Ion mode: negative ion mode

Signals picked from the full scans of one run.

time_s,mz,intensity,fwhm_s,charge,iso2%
485,190.932,1.9e1,3,-,-
486,679.007,8.1e0,4,-,-
486,125.932,1.7e1,5,-,-
486,134.989,1.3e1,4,-,-
486,114.941,1.1e1,4,-,-
486,509.241,1.1e1,4,-,-
487,102.949,3.2e1,3,-,-
487,114.938,1.2e1,5,-,-
489,563.115,3.0e1,9,-,-
489,162.989,1.1e1,2,-,-
489,517.102,1.2e1,6,-,-
489,123.905,9.1e0,4,-,-
490,145.934,2.1e1,4,-,-
490,174.885,1.2e1,4,-,-
490,165.906,7.1e0,7,-,-
490,178.978,1.5e1,3,-,-
491,114.934,1.0e1,3,-,-
491,562.092,3.0e1,4,-,-
491,183.012,1.3e1,3,-,-
491,218.874,1.2e1,6,-,-
492,125.934,1.8e1,5,-,-
493,103.923,1.8e1,11,-,-
493,187.981,8.1e0,3,-,-
493,118.937,7.7e0,5,-,-
493,173.928,5.1e0,3,-,-
494,147.894,7.7e0,7,-,-
494,509.252,7.1e0,8,-,-
495,112.986,5.3e0,5,-,-
495,173.878,1.9e1,15,-,-
495,134.993,1.3e1,9,-,-
496,127.945,6.1e0,5,-,-
496,497.743,6.1e0,3,-,-
497,118.929,1.0e1,4,-,-
497,102.951,3.9e1,18,-,-
498,563.103,2.2e1,2,-,-
499,151.931,6.1e0,4,-,-
500,190.933,8.1e0,4,-,-
500,145.932,2.1e1,5,-,-
501,103.922,2.0e1,9,-,-
502,125.875,9.1e0,4,-,-
502,137.010,4.3e1,11,-,-
502,112.989,9.1e0,6,-,-
502,126.935,8.1e0,5,-,-
503,146.941,2.5e1,11,-,-
503,134.988,1.3e1,6,-,-
503,218.868,8.1e0,5,-,-
503,125.930,2.3e1,17,-,-
503,469.784,9.1e0,4,-,-
504,217.870,1.2e1,7,-,-
505,100.936,4.1e1,26,-,-
505,145.935,1.9e1,5,-,-
506,117.935,2.8e1,6,-,-
507,162.983,1.8e1,5,-,-
507,199.859,1.0e1,3,-,-
508,160.921,5.1e0,5,-,-
509,144.928,3.2e1,3,-,-
509,125.930,2.0e1,9,-,-
509,134.991,1.2e1,3,-,-
510,102.953,3.5e1,7,-,-
510,225.907,6.1e0,4,-,-
510,218.871,1.9e1,3,-,-
511,101.940,1.9e1,12,-,-
511,178.980,9.1e0,4,-,-
511,112.989,9.1e0,4,-,-
512,576.112,7.1e0,4,-,-
512,206.978,2.9e1,7,-,-
512,173.876,2.4e1,9,-,-
512,262.861,1.3e1,3,-,-
512,125.878,1.0e1,4,-,-
513,134.895,1.3e1,4,-,-
513,368.973,6.1e0,5,-,-
513,127.870,5.9e0,4,-,-
513,103.924,2.1e1,12,-,-
514,118.992,7.6e0,4,-,-
515,144.928,2.7e1,3,-,-
515,145.933,2.4e1,10,-,-
515,171.937,7.1e0,4,-,-
516,162.988,2.1e1,4,-,-
516,118.937,1.2e1,6,-,-
516,117.931,3.5e1,35,-,-
518,183.020,1.3e1,9,-,-
518,263.876,7.1e0,4,-,-
518,143.991,7.1e0,7,-,-
519,114.941,1.7e1,4,-,-
519,190.933,1.4e1,4,-,-
519,104.928,6.1e0,5,-,-
520,187.859,1.0e1,5,-,-
520,206.981,2.5e1,6,-,-
520,103.924,2.0e1,5,-,-
520,123.906,6.1e0,5,-,-
521,134.991,1.3e1,13,-,-
521,125.931,2.4e1,10,-,-
521,173.879,2.0e1,8,-,-
521,217.864,1.3e1,4,-,-
522,101.950,9.1e0,7,-,-
523,117.930,3.0e1,15,-,-
523,114.935,1.6e1,4,-,-
523,577.116,9.1e0,3,-,-
524,134.898,1.4e1,6,-,-
524,218.874,1.4e1,4,-,-
